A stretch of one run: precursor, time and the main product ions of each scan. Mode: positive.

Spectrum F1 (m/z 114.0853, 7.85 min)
92.944   88, 96.075   88, 99.000   223, 100.000   223, 108.002   291, 114.086   1000

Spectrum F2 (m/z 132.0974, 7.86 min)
86.088   1000, 87.093   62, 88.995   65, 97.006   108, 98.001   198, 106.011   144, 112.011   60, 117.954   74, 119.947   47, 120.016   42, 132.098   439

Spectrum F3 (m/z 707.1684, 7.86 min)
167.059   39, 223.061   89, 224.059   39, 225.043   89, 226.048   37, 227.036   43, 227.096   39, 266.996   63, 268.971   40, 285.030   54, 286.013   44, 299.072   122, 300.067   53, 356.069   41, 359.016   69, 361.035   80, 372.104   57, 373.100   96, 374.099   49, 429.094   48, 430.101   40, 431.091   79, 446.143   46, 447.114   37, 659.144   42, 691.605   45, 698.128   43, 707.168   1000

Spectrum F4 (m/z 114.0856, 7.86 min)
79.046   124, 93.948   55, 97.044   69, 98.999   173, 108.005   251, 110.956   66, 114.086   1000

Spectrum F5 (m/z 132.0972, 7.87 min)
86.089   1000, 87.999   49, 88.997   49, 90.083   41, 97.003   133, 98.003   49, 106.009   412, 107.003   71, 111.027   44, 115.957   49, 117.954   59, 118.963   42, 132.098   607

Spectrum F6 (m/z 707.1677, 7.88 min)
91.050   36, 133.095   30, 223.061   54, 225.040   75, 226.048   31, 227.040   53, 229.041   25, 233.996   23, 285.010   48, 297.082   29, 299.074   74, 300.066   47, 301.054   48, 355.067   64, 356.072   36, 357.072   85, 360.046   22, 371.105   73, 372.104   38, 373.100   65, 429.085   39, 430.085   26, 431.094   36, 432.086   24, 447.124   53, 691.595   26, 705.237   22, 707.168   1000

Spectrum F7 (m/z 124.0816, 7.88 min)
84.049   65, 97.021   119, 124.083   1000

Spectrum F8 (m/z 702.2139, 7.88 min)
167.052   324, 223.059   746, 225.040   880, 226.037   281, 227.038   218, 266.999   131, 268.973   129, 281.050   125, 283.027   238, 284.033   150, 285.008   474, 287.005   145, 297.083   295, 299.059   1000, 300.064   308, 302.063   125, 303.018   236, 355.068   510, 356.065   156, 357.067   177, 359.026   286, 360.023   136, 361.023   143, 371.103   778, 372.099   442, 373.104   270, 429.094   311, 445.120   419

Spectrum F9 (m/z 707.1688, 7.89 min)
91.051   25, 167.054   60, 176.985   19, 223.060   50, 224.066   25, 225.039   49, 226.045   49, 227.042   29, 228.022   26, 269.977   27, 284.030   35, 285.005   26, 287.009   43, 297.081   33, 299.061   65, 300.061   41, 301.058   42, 355.066   30, 356.073   36, 357.072   75, 361.030   27, 371.103   67, 372.104   93, 373.098   102, 431.087   61, 445.126   23, 447.118   61, 707.170   1000

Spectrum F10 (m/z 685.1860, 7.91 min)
91.051   155, 167.051   407, 209.011   156, 223.063   308, 225.043   651, 226.045   183, 227.037   166, 266.996   129, 268.981   209, 283.031   165, 285.010   340, 287.007   121, 299.064   434, 300.063   164, 301.058   117, 355.073   375, 356.071   290, 359.031   330, 360.035   162, 361.029   151, 371.101   1000, 372.104   292, 373.090   243, 429.085   522, 430.088   231, 431.090   134, 445.122   527, 446.122   117

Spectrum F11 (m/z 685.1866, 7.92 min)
91.050   333, 167.051   350, 171.011   117, 223.060   391, 225.044   1000, 226.041   284, 266.996   250, 268.991   189, 284.034   163, 285.010   565, 286.010   265, 297.082   175, 299.062   680, 301.056   180, 303.014   141, 355.078   548, 356.071   153, 359.031   952, 361.029   126, 371.101   798, 372.102   250, 373.102   226, 374.085   124, 429.091   624, 430.086   308, 431.086   371, 445.119   400, 446.118   153

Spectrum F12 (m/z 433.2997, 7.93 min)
169.034   67, 180.972   42, 182.990   41, 197.008   186, 198.988   174, 199.988   41, 213.004   143, 214.002   84, 214.981   226, 215.025   47, 216.994   129, 229.000   200, 230.982   61, 231.013   103, 232.994   133, 234.989   63, 247.011   313, 248.009   120, 249.008   44, 267.087   95, 268.093   45, 281.106   114, 282.104   62, 283.087   74, 297.105   45, 302.100   42, 315.112   107, 433.300   1000

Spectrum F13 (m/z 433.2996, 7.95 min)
143.013   36, 169.030   43, 171.010   47, 180.980   62, 182.994   81, 196.975   56, 197.011   130, 198.013   68, 198.988   156, 210.993   37, 213.006   65, 214.985   129, 215.031   39, 216.995   57, 229.000   270, 230.004   45, 231.013   205, 232.018   52, 232.993   182, 233.997   51, 247.012   326, 249.009   38, 267.091   103, 281.104   152, 282.112   74, 297.105   50, 351.189   40, 433.302   1000

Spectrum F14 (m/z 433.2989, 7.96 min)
169.031   93, 194.995   37, 196.975   89, 197.009   255, 198.986   168, 213.002   422, 214.001   183, 214.982   104, 215.988   42, 217.003   147, 229.000   232, 230.001   39, 231.016   120, 232.996   83, 234.992   42, 247.011   279, 248.021   34, 267.089   81, 268.090   91, 281.106   288, 282.105   43, 283.081   83, 284.104   41, 297.096   40, 301.109   47, 332.094   32, 351.186   59, 433.300   1000

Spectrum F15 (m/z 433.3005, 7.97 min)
169.035   115, 171.012   44, 180.977   48, 192.989   49, 196.965   54, 197.010   222, 198.005   44, 198.987   143, 213.004   313, 214.006   83, 214.986   169, 215.016   39, 216.998   140, 229.001   293, 230.988   44, 231.016   157, 232.994   141, 247.009   344, 248.991   55, 267.091   147, 281.103   244, 283.070   42, 283.091   86, 297.110   50, 301.097   47, 302.096   40, 351.185   44, 433.300   1000

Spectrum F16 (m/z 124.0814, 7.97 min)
83.049   54, 106.071   112, 110.952   52, 124.083   1000

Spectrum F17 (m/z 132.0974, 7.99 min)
86.089   1000, 97.005   65, 98.001   74, 106.008   119, 107.006   60, 111.016   46, 121.962   80, 132.097   336

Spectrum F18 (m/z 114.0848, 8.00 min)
90.939   77, 92.941   95, 93.949   98, 96.936   74, 99.003   112, 100.105   88, 101.903   88, 102.027   53, 108.943   105, 109.007   235, 114.085   1000

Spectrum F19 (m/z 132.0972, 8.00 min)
86.089   1000, 97.997   47, 100.009   47, 106.006   154, 111.017   85, 115.958   41, 132.098   193

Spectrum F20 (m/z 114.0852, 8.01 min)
99.001   104, 99.999   113, 108.001   194, 110.954   68, 111.008   107, 114.084   1000

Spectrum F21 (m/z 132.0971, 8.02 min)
86.089   1000, 87.094   90, 97.004   186, 98.001   75, 106.008   393, 107.007   79, 109.013   53, 120.023   88, 132.097   385

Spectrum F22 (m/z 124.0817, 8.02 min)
82.019   110, 88.017   99, 95.048   56, 106.020   78, 106.067   38, 112.948   46, 114.011   80, 115.960   59, 116.963   86, 124.082   1000

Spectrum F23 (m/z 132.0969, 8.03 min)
86.090   1000, 87.094   58, 87.999   45, 97.004   119, 100.005   42, 101.005   60, 106.009   162, 107.006   59, 109.010   87, 115.956   49, 120.020   41, 132.097   455

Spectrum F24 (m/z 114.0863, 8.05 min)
90.940   113, 93.995   123, 99.001   511, 99.087   109, 100.003   144, 101.004   134, 102.000   306, 103.003   106, 108.006   437, 109.008   88, 114.085   1000

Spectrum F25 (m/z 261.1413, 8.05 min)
82.934   99, 86.089   1000, 87.093   65, 120.077   68, 130.046   139, 134.976   87, 147.071   288, 148.059   393, 163.151   118, 171.009   68, 177.988   99, 181.103   108, 205.002   50, 209.049   43, 228.016   81, 228.132   90, 228.890   53, 231.075   74, 233.900   81, 235.146   81, 236.163   173, 238.951   68, 239.124   56, 243.137   87, 254.955   62, 261.144   337

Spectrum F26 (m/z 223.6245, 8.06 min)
84.073   1000, 87.092   449, 104.046   910, 107.947   282, 110.062   333, 129.087   436, 130.062   256, 131.978   385, 147.108   410, 151.078   372, 155.978   410, 158.063   321, 159.110   295, 159.943   308, 168.107   372, 169.112   526, 175.089   692, 176.090   269, 177.948   410, 181.062   231, 184.990   282, 196.203   231, 197.141   449, 200.977   244, 200.996   308, 203.074   359, 218.990   449, 222.085   231

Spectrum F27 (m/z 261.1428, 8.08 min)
86.089   1000, 102.045   40, 130.044   178, 133.980   47, 143.115   62, 147.074   219, 148.055   136, 149.052   76, 157.094   51, 166.027   57, 172.108   51, 185.125   40, 190.063   74, 201.110   59, 203.056   47, 214.160   59, 218.875   70, 226.156   123, 229.092   49, 233.118   53, 235.159   297, 237.754   51, 241.804   55, 257.967   102

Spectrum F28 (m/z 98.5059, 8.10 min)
83.077   64, 86.996   566, 88.014   106, 93.001   109, 96.004   1000, 97.003   571

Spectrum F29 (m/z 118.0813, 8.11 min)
76.926   103, 90.058   42, 93.946   49, 94.941   88, 112.947   113, 112.966   44, 118.080   1000

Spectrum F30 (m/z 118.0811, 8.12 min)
76.917   38, 93.063   61, 94.937   40, 98.052   80, 100.016   37, 100.063   45, 100.111   40, 107.015   37, 112.949   28, 118.081   1000

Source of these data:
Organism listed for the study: Homo sapiens
Instrument: maXis
Study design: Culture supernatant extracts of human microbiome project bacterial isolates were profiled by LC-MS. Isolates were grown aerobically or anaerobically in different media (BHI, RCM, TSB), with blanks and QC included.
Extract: SPE, 100% methanol elution
Medium: tryptic soy broth
Setting: aerobic
Material: culture supernatant
Method: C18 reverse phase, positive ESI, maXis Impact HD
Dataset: HMP cultures full set
